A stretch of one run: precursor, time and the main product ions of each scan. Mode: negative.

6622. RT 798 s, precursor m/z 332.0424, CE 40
142.9253:100 332.0412:78 314.0325:64 288.0342:39 329.8218:27 54.0218:23

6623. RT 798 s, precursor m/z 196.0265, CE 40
132.0134:100 176.0198:77 133.0099:73 177.0169:42 178.0157:31 162.1008:28

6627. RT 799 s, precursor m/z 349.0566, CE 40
302.2853:100 313.0342:65 54.9901:53 167.1414:46

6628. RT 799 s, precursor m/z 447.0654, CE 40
225.0073:100 208.9774:48 302.2956:23 56.2431:20 140.3715:19 135.3588:18 275.6328:17 90.3951:17

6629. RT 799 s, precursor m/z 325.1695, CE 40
325.1700:100 96.9604:43 302.2833:30 307.1392:18 292.2668:16 263.2410:14

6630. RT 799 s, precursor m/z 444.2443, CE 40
444.2440:100 418.8096:29 91.4801:26 250.5493:26 380.9080:23

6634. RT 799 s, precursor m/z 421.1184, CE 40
421.1166:100 251.9249:27 99.9268:17 133.9384:15 247.7260:15

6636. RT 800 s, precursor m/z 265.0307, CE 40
133.0096:100 131.0140:27 265.0322:27 221.0241:21 247.0224:10 134.0090:5 245.0258:5

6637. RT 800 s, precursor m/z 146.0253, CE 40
146.0250:100 54.2276:7

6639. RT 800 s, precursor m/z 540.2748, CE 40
302.2741:100 302.3145:80 540.2764:63 335.2394:55 78.9594:50 529.7270:50 209.0249:49 125.9499:48 482.0294:45 313.1402:45

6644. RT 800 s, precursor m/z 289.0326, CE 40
289.0327:100 142.9246:12 202.2424:11 61.0563:10 190.9673:10 188.1572:9 87.8651:9

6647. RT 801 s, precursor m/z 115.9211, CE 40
115.9210:100 99.9261:40 100.9263:1

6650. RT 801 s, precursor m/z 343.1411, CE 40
343.1401:100 142.9254:57 177.9034:36 99.9263:34 302.2963:24 115.9210:23 176.8951:15 194.9070:13 209.0636:13 141.9297:12 328.1163:12 133.8299:10 96.9844:9

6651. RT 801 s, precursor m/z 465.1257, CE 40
465.1258:100 116.9292:63 142.9261:52 287.2527:46

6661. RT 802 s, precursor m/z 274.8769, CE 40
142.9254:100 130.0180:61 260.8623:31 242.8515:28 131.0143:26 144.0338:20 129.0212:17 231.0503:15 257.0485:14 125.0639:7 72.0809:7

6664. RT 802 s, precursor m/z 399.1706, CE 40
154.9479:100 399.1710:9 172.9586:6 381.1609:3

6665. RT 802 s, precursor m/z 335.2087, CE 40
335.2098:100 303.1821:61 80.9654:20 108.9963:16 287.1510:11 165.0047:7 321.1917:7 60.9753:5 319.1764:5 90.9856:4 134.9945:4 96.9605:4 253.2173:4 302.2944:3 149.0099:3 136.9743:3 76.9704:3 74.9911:2 237.9819:2 172.9250:2 57.9537:2

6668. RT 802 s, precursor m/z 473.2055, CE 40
341.3302:100 264.8030:99 80.9605:97 197.1424:97

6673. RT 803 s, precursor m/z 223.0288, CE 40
223.0290:100 74.9911:15 89.0025:12 149.0101:12 206.9994:9 93.0020:7 168.9986:6 184.9998:5 63.9625:5

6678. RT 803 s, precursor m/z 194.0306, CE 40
174.0266:100 58.9347:88 98.8961:83

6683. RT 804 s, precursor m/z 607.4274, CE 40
59.0140:100 189.9655:48 561.8802:43 308.9524:42

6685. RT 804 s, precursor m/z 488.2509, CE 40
302.3094:100 82.3253:62 131.0145:60 173.3460:59 85.5934:57 85.1631:55 140.2779:54 56.2393:54

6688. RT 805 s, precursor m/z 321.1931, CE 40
321.1928:100 76.9703:43 303.1823:42 94.9810:9 150.9893:8 305.1613:7 287.1508:6 134.9944:4 152.9684:4 74.9909:3 136.9734:3 93.0017:2 149.0101:2 304.1842:1 161.0100:1

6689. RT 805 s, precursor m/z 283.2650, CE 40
283.2647:100 183.0125:3

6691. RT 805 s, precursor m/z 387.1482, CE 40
116.9291:100 387.1476:52 343.1399:47 302.3091:36 302.2699:32 312.2231:18 189.8422:17 323.2842:17

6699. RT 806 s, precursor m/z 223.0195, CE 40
89.0024:100 149.0101:76 74.9910:67 56.9085:51

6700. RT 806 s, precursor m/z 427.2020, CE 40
182.9784:100 302.2953:74 168.9637:49 427.1996:39 195.8510:28 87.9934:24

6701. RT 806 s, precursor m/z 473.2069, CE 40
192.6213:100 91.7530:99 273.6957:97 113.5414:95 173.8214:92 70.7437:90 181.7551:88

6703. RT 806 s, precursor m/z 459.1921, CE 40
154.9479:100 399.1691:25 302.2796:19 115.8890:18

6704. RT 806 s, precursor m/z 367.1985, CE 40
302.2793:100 302.3121:84 116.9273:70 241.1989:70

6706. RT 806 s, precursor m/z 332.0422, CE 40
332.0408:100 142.9254:94 314.0325:80 288.0344:58 54.9962:37 52.9555:32 147.0087:30

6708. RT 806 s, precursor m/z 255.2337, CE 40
255.2337:100 255.2975:1 255.1559:1

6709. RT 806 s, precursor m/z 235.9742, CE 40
59.0140:100 191.9847:8 235.9743:4 208.9506:2

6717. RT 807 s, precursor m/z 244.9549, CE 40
142.9254:100 244.9553:55 143.9254:8 141.9285:3 198.1952:2

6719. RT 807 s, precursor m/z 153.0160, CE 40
133.0096:100 153.0165:20 111.4984:5 57.7087:5 112.8741:4 130.6710:4

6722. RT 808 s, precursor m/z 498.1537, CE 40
456.1429:100 438.1292:55 414.1348:26 337.9559:23 365.7578:22 142.8232:21 137.0265:20 417.6506:18 50.9539:17

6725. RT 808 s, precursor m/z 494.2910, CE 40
297.2453:100 494.2901:58 302.2982:30 296.2504:23 269.8178:23 200.8608:20 460.5378:19 135.1062:19 121.9256:19 115.0660:18 305.9695:18

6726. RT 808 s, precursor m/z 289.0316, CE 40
289.0327:100 142.9249:19 174.7990:12 250.2325:10

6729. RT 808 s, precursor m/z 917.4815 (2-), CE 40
917.4811:100 290.0890:38 1544.8597:16 1545.8595:11 484.5486:8 398.4804:8 402.3664:8 147.4016:7 464.6489:7 734.1346:7 241.5237:7 426.5895:7 442.8353:7 126.5577:7

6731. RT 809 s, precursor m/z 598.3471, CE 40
598.3483:100 199.0734:61 302.2859:54 128.0358:52 88.0410:27 543.8232:25 96.0098:24 134.1619:22 70.0335:21

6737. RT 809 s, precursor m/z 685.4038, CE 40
381.1613:100 85.0964:58 238.7921:58 304.7383:58 649.5927:57 101.1295:53

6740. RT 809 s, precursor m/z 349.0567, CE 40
331.0445:100 218.0339:97 302.3074:95 149.1223:88 341.3099:78

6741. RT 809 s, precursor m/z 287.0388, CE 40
287.0388:100 135.9306:12 76.0134:12 127.1437:12 142.9256:12

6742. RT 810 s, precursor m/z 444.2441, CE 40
444.2443:100 302.2849:72 165.5923:20 114.1850:19 113.8274:17 65.9798:17 97.6513:16 97.2384:16 85.6742:16 52.4502:15 99.3974:15

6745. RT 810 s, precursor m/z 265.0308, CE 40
133.0096:100 265.0315:27 221.0236:21 131.0143:17 247.0221:8 245.0243:4 142.9258:4 59.0140:4 132.0132:4 214.1653:4 172.9492:4

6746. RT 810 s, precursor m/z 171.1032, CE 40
171.1032:100 127.1137:8

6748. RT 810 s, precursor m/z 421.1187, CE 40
421.1183:100 251.9228:25 237.8697:14 234.9183:13 101.1325:10 236.8621:10 297.7067:9 238.8750:8 112.1351:8 62.0244:8 243.9691:8 53.0574:7

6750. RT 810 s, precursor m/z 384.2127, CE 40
59.0141:100 302.3054:22 235.9742:13 130.0928:8 223.9860:8

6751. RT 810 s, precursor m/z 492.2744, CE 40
295.2278:100 302.2959:56 492.2760:33 281.1524:19 133.9832:18 442.7641:17

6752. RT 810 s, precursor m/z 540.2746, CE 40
447.2491:100 294.1215:88 137.0643:83 220.1048:81

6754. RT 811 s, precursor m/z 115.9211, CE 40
115.9210:100 99.9261:38 100.9262:1

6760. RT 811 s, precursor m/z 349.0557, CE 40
68.5174:100 52.4517:96 164.0942:93 112.6456:90 63.1161:86 161.4739:86 73.0491:84

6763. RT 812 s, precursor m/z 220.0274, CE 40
220.0272:100 89.0029:8 88.0060:6 143.9251:4 87.0067:3 202.0182:3 117.9294:2 176.0209:2 202.8515:2 118.9266:2 83.0515:1 52.0228:1 111.1209:1

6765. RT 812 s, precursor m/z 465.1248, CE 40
116.9293:100 465.1226:94 421.1222:66 151.1448:43 172.9447:42 185.8892:39 181.9527:37

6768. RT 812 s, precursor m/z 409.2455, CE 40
59.0139:100 114.1699:56 80.9621:45 277.6682:43 66.3886:42 166.8240:41 61.7427:41 60.8370:40 73.5903:40 88.2367:40 59.6529:37

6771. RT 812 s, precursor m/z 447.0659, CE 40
225.0083:100 208.9771:56 391.2102:26

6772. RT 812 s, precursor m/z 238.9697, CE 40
59.0140:100 223.0298:41 116.9290:12 94.9986:8 74.9912:7

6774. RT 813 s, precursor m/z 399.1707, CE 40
154.9479:100 399.1701:11 172.9584:7 381.1609:3

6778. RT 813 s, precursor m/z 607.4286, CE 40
59.0141:100 547.4044:52 101.1287:35 303.1810:34 501.0760:32 172.9331:30 137.0578:28 399.3946:26 79.0037:26 161.8399:24

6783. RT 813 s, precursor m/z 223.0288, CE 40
223.0294:100 74.9909:13 149.0111:10 206.9993:6 93.0016:6 89.0028:4 117.0961:3 168.8638:2

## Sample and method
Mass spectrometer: Thermo Q Exactive HF hybrid Orbitrap
Run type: pooled QC
Sample: chromatography: Reversed phase; Thermo Hypersil GOLD aQ (100 x 2.1mm,1.9um); material: Brain cortex
Dataset: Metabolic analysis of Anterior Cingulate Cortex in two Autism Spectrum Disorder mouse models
